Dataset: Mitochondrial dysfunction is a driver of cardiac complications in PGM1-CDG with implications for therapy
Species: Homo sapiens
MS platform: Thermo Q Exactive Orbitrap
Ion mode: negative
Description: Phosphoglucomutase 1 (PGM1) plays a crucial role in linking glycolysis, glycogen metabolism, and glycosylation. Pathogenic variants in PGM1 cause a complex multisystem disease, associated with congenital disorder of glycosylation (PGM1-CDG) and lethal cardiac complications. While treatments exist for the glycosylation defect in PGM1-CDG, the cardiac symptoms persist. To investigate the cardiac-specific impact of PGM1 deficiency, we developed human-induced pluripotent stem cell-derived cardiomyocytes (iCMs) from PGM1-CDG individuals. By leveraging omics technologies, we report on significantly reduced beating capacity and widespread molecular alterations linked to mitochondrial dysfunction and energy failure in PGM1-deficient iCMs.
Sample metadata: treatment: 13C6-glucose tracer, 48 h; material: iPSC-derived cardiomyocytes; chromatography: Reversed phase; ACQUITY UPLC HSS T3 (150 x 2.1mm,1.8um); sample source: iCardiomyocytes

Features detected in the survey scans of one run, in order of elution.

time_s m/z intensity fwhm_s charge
46 116.928 6.5e6 2 -
46 86.025 2.4e6 2 -
46 98.025 1.9e6 4 -
46 157.016 1.4e6 4 -
46 72.009 1.2e6 20 -
47 87.045 1.2e7 3 1
47 73.030 4.1e6 6 1
47 101.061 2.0e6 8 -
47 158.008 9.0e5 3 -
47 234.981 7.0e5 4 -
48 100.934 8.0e6 2 -
48 132.924 5.3e6 3 -
48 99.926 3.7e6 4 -
48 131.944 2.1e6 2 -
48 200.859 1.2e6 2 -
48 230.869 1.1e6 2 -
48 293.888 6.7e5 3 -
48 130.944 1.7e7 2 -
48 216.854 2.1e6 4 -
49 115.921 1.6e7 3 -
49 159.939 1.4e6 9 1
50 174.934 1.3e6 10 -
50 158.939 1.1e7 4 1
51 87.045 8.7e6 2 -
52 141.017 1.0e7 8 -
52 87.045 7.6e6 4 -
52 156.013 7.2e6 10 -
52 140.012 5.8e5 9 -
53 155.002 1.3e6 9 -
55 235.977 1.5e6 4 -
55 362.971 5.2e5 3 -
55 87.045 6.7e6 40 -
55 202.026 4.6e6 4 1
55 187.010 4.0e6 4 1
55 377.985 2.8e6 4 -
55 376.987 2.4e6 4 -
55 236.992 9.9e5 4 1
55 378.982 8.9e5 4 -
55 363.969 7.3e5 3 -
55 258.940 7.1e5 4 1
55 334.976 6.1e5 4 -
55 321.958 5.5e5 3 -
55 174.002 5.3e5 4 1
56 343.036 2.0e6 3 1
56 335.974 1.9e6 4 -
56 235.979 1.1e6 4 -
56 329.021 5.0e5 2 -
56 303.961 1.1e6 3 -
57 283.028 9.8e6 10 1
57 317.976 8.8e6 2 1
57 127.001 6.3e6 2 1
57 316.978 3.7e6 3 1
57 398.982 1.7e6 3 -
57 269.013 1.1e6 3 -
57 467.968 1.0e6 2 -
57 284.029 8.4e5 10 1
57 351.015 7.9e5 2 -
57 400.977 7.4e5 2 -
57 385.964 6.5e5 2 -
58 481.983 6.5e6 3 -
58 399.980 5.1e6 3 1
58 480.986 1.6e6 3 -
58 563.987 1.3e6 2 -
58 367.029 8.9e5 10 -
58 433.019 6.9e5 3 -
58 562.989 6.3e5 2 -
58 645.989 5.7e5 3 1
58 291.007 3.5e6 30 1
58 209.004 2.0e6 31 -
58 497.957 1.7e6 4 1
58 415.953 8.4e5 5 -
58 579.960 6.2e5 5 -
58 141.013 5.5e5 13 -
59 373.010 2.6e6 29 1
59 141.013 1.2e6 10 -
59 619.020 6.9e5 13 -
59 212.075 1.1e7 2 -
59 701.022 6.3e5 11 1
59 155.033 5.8e5 16 -
60 141.014 1.5e6 11 -
60 306.981 8.9e5 30 -
60 879.041 1.8e6 10 -
60 455.013 1.6e6 13 1
60 537.017 1.1e6 13 1
60 961.042 1.0e6 10 -
60 169.048 7.9e5 29 -
60 716.996 5.8e5 12 -
61 470.988 9.8e5 28 -
61 611.041 8.4e5 21 1
62 463.008 3.9e6 7 1
62 627.015 7.0e5 19 -
62 936.015 6.3e5 8 -
62 447.035 5.7e6 10 1
62 381.005 2.3e6 8 1
62 143.021 2.2e6 30 -
62 529.038 1.4e6 22 1
62 545.012 1.2e6 9 1
62 305.015 5.7e5 11 -
62 709.018 5.4e5 22 1
62 978.018 5.0e5 9 1
63 365.031 5.6e6 22 1
63 127.997 1.6e6 18 -
63 322.994 1.5e6 26 -
63 478.983 1.0e6 7 1
63 747.988 8.2e5 9 -
63 634.994 6.6e5 13 1
63 693.043 5.4e5 13 -
63 299.002 1.2e6 7 -
63 723.024 5.4e5 8 -
63 738.998 4.9e5 6 1
64 156.991 1.4e7 13 1
64 336.970 2.6e6 24 1
64 821.000 8.6e5 7 1
64 552.991 8.1e5 27 -
64 567.007 1.6e7 10 1
64 649.009 1.3e7 9 1
64 633.036 9.8e6 10 1
64 731.011 8.8e6 9 1
64 715.038 7.0e6 10 1
64 582.981 6.7e6 9 1
64 813.013 6.3e6 9 1
64 664.983 6.0e6 9 1
64 500.977 5.9e6 10 1
64 418.974 5.1e6 11 1
64 746.985 4.4e6 8 -
64 895.014 3.2e6 9 1
64 910.988 2.3e6 9 1
64 977.015 1.8e6 9 -
64 598.955 1.4e6 8 1
64 680.957 1.4e6 8 1
64 762.959 1.1e6 8 1
64 844.960 1.1e6 7 -
64 926.961 9.1e5 8 1
64 903.001 8.5e5 6 2
64 516.952 8.4e5 9 -
64 944.001 7.1e5 5 1
64 772.012 6.9e5 6 -
64 805.026 6.6e5 8 1
64 779.999 5.9e5 5 -
64 862.001 5.7e5 7 2
64 748.982 5.3e5 9 -
64 72.115 5.1e5 8 -
65 551.032 1.7e7 10 1
65 173.104 7.7e6 13 1
65 238.994 4.9e6 29 1
65 828.987 3.6e6 8 1
65 797.039 3.6e6 10 1
65 131.083 1.9e6 13 -
65 501.117 1.4e6 11 1
65 583.120 1.2e6 10 1
65 992.989 1.1e6 9 -
65 388.984 1.0e6 29 -
65 227.101 8.8e5 13 -
65 681.096 7.5e5 10 1
65 517.091 7.3e5 11 -
65 854.014 5.9e5 8 2
65 951.988 5.8e5 7 -
66 419.113 1.6e6 11 -
66 599.094 7.6e5 10 1
66 665.123 7.5e5 10 1
66 435.087 6.2e5 11 -
66 255.107 4.4e6 14 1
66 145.098 1.1e6 16 -
67 337.110 1.8e6 28 1
67 213.086 5.5e5 14 -
69 236.065 8.2e5 7 -
69 299.006 7.5e5 21 -
70 217.003 1.7e6 22 1
70 415.953 7.3e5 20 -
71 156.991 1.2e7 2 -
71 212.075 1.1e7 7 -
73 156.991 1.2e7 5 -
79 141.020 1.2e6 10 1
82 212.075 1.1e7 17 -
82 480.985 8.4e5 21 -
84 317.976 2.8e6 20 1
85 399.979 1.7e6 20 -
85 316.978 1.1e6 20 -
85 232.975 9.0e5 20 -
85 398.982 7.7e5 20 -
85 239.077 2.8e6 2 -
86 145.062 4.9e6 2 -
87 131.046 9.9e6 2 -
87 220.119 1.2e6 3 1
87 377.055 1.1e6 3 -
87 459.058 5.7e5 2 -
88 309.067 2.3e6 3 1
88 295.052 2.2e6 3 1
88 114.020 1.9e6 2 -
88 321.079 1.0e6 3 -
88 391.070 9.3e5 3 -
88 238.031 7.4e5 3 -
88 320.033 7.1e5 3 -
88 268.041 5.8e5 3 -
88 473.074 5.6e5 2 -
88 213.049 8.4e6 3 1
88 245.097 5.9e6 3 -
88 185.076 4.3e6 3 -
88 156.028 4.0e6 3 1
88 186.038 2.9e6 3 1
88 173.053 2.3e6 6 -
88 225.061 1.9e6 3 1
88 161.046 9.6e5 3 -
88 229.023 5.1e5 3 -
89 227.065 1.0e7 5 1
89 104.035 9.6e6 2 -
89 311.109 8.2e6 3 1
89 254.088 4.9e6 2 1
89 258.070 3.5e6 3 1
89 271.113 3.4e6 3 1
89 148.072 2.6e6 2 -
89 242.076 2.5e6 3 1
89 243.042 2.2e6 3 1
89 228.060 1.9e6 2 -
89 245.086 1.1e6 3 -
89 381.100 9.9e5 3 -
89 260.108 8.5e5 2 -
89 243.039 8.5e5 7 -
89 201.049 8.1e5 2 -
89 395.116 7.9e5 4 -
89 277.133 5.5e5 2 -
89 301.055 5.0e5 3 -
89 325.124 1.5e7 3 1
89 130.051 1.3e7 2 -
89 113.036 8.1e6 2 1
89 128.035 7.8e6 2 -
89 284.098 6.1e6 3 1
89 272.086 5.5e6 3 1
89 285.081 5.0e6 3 1
89 114.020 4.5e6 3 1
89 149.075 3.8e6 2 -
89 74.025 3.3e6 6 -
89 331.144 2.3e6 3 1
89 260.998 1.9e6 5 -
89 105.039 1.7e6 4 -
89 453.133 1.3e6 2 -
89 290.118 1.1e6 2 1
89 106.042 1.0e6 3 -
89 263.099 1.0e6 3 -
89 111.020 9.7e5 4 -
89 95.025 9.0e5 5 -
89 231.060 8.0e5 3 -
89 107.045 6.2e5 3 -
89 411.093 6.0e5 3 -
89 426.121 6.0e5 3 -
89 132.043 5.5e5 3 -
89 288.060 5.3e5 5 -
90 299.097 1.7e7 3 1
90 467.149 3.3e6 3 1
90 316.116 2.8e6 4 1
90 315.071 2.1e6 3 1
90 319.126 1.3e6 5 -
90 483.122 1.1e6 2 -
90 388.148 1.1e6 3 -
90 407.067 7.7e5 3 -
90 429.049 7.3e5 3 -
90 635.199 6.4e5 3 -
90 242.080 5.9e5 5 -
90 440.137 5.7e5 4 -
90 389.110 5.4e5 3 -
90 391.158 5.1e5 3 -
90 328.135 4.9e5 3 -
90 291.130 1.6e7 3 1
90 118.051 9.1e6 2 -
90 149.075 7.6e6 3 -
90 214.048 6.7e6 5 1
90 277.115 6.0e6 3 1
90 481.164 4.3e6 3 1
90 150.079 4.0e6 4 -
90 329.086 3.7e6 3 1
90 402.164 3.7e6 3 1
90 217.058 1.9e6 4 -
90 405.174 1.9e6 3 1
90 259.101 1.8e6 5 -
90 316.122 1.4e6 3 -
90 497.138 1.3e6 3 1
90 317.127 1.2e6 5 -
90 250.104 9.7e5 3 1
90 101.072 8.9e5 4 -
90 382.099 8.4e5 3 -
90 294.140 7.8e5 3 -
90 318.129 6.6e5 3 -
90 109.041 6.4e5 4 -
90 295.144 6.2e5 3 -
90 649.215 5.7e5 3 -
90 570.216 5.7e5 2 -
91 148.072 8.5e6 3 -
91 146.059 2.7e6 3 1
91 298.101 1.7e6 4 1
91 385.146 1.1e6 3 -
91 494.117 9.0e5 3 -
91 125.036 9.0e5 5 -
91 276.120 7.7e5 3 -
91 129.039 5.3e5 3 -
91 493.120 5.3e5 3 -
92 127.051 1.7e7 3 1
92 327.140 5.0e6 3 1
92 154.062 4.9e6 7 1
92 264.120 1.3e6 3 -
92 212.054 9.1e5 6 -
92 286.114 8.8e5 5 1
92 249.109 8.4e5 3 -
92 124.007 6.2e5 3 -
92 300.129 9.8e6 2 1
92 181.072 4.8e6 4 1
92 286.101 4.5e6 3 1
92 298.114 4.2e6 13 1
92 200.054 1.2e6 3 -
92 313.124 9.6e5 5 -
92 312.129 7.4e5 3 -
92 259.091 7.1e5 3 -
92 302.075 6.9e5 3 -
92 273.129 6.9e5 3 -
92 253.032 5.3e5 3 -
93 116.047 1.9e6 3 -
93 262.115 9.2e5 3 -
93 304.134 7.5e5 4 -
93 234.976 5.1e6 3 -
93 499.218 1.8e6 4 1
93 164.039 6.8e5 3 -
93 487.178 5.9e5 5 1
94 130.062 4.5e6 2 1
94 413.170 1.4e6 3 -
94 353.148 6.4e5 3 -
94 179.056 6.5e6 5 -
94 212.065 8.6e5 3 -
94 232.975 7.3e5 8 -
95 88.040 6.3e6 3 1
95 276.131 7.7e5 3 -
95 310.125 6.6e5 3 -
95 407.200 5.0e5 2 -
96 141.017 7.8e6 2 -
96 294.119 1.7e6 3 1
96 249.978 1.0e6 10 -
96 196.059 1.0e6 3 -
96 118.070 9.9e5 3 -
96 291.015 5.8e5 2 -
96 119.073 5.6e5 3 -
96 282.107 4.9e5 3 -
97 116.929 1.0e7 3 -
97 91.051 8.0e6 2 -
97 339.140 8.8e5 5 1
97 225.062 6.4e5 11 -
97 366.151 1.4e6 4 1
97 352.135 5.7e5 4 -
99 262.000 6.4e5 17 -
100 311.109 2.5e6 8 -
100 494.117 9.2e5 6 1
100 480.102 7.9e5 7 -
100 388.148 6.3e5 6 -
100 493.120 6.3e5 5 -
100 479.104 5.2e5 7 -
100 306.166 5.1e5 7 -
100 91.051 1.3e7 4 -
100 239.016 1.1e7 8 1
100 221.060 8.7e6 8 1
100 277.115 3.3e6 6 1
100 402.164 1.9e6 6 1
100 405.174 1.1e6 6 1
100 254.088 6.9e5 8 -
101 146.065 1.7e7 8 -
101 127.051 1.3e7 8 -
101 115.921 1.3e7 3 -
101 179.056 1.1e7 9 -
101 291.131 6.7e6 6 1
101 148.072 5.9e6 7 -
101 149.075 5.1e6 6 -
101 217.058 1.8e6 7 -
101 106.042 7.3e5 11 -
101 262.115 7.1e5 5 -
101 250.104 5.0e5 7 -
101 310.114 1.3e6 8 1
101 385.146 5.5e5 6 -
101 264.120 5.1e5 6 -
102 91.051 1.5e7 6 -
102 182.987 8.7e5 6 -
103 116.929 1.7e7 2 -
103 130.944 8.3e6 3 -
103 116.072 7.5e6 2 -
103 116.047 1.1e6 9 -
103 244.987 1.0e6 8 -
103 116.063 1.0e6 5 -
103 200.997 8.7e5 7 -
103 117.929 1.9e6 17 1
103 114.934 9.1e5 18 -
104 116.921 3.5e6 6 1
104 158.939 2.7e6 17 -
104 99.926 2.3e6 8 -
104 159.939 5.7e5 12 -
104 130.944 1.2e7 5 -
104 100.934 6.4e6 6 -
104 131.944 1.3e6 6 -
104 101.934 7.3e5 6 -
104 128.950 6.8e5 6 -
105 132.923 3.6e6 8 -
105 113.926 1.5e6 7 -
105 117.919 8.7e5 6 -
105 286.081 6.7e5 12 -
105 116.072 1.4e7 2 1
105 116.929 1.4e7 3 -
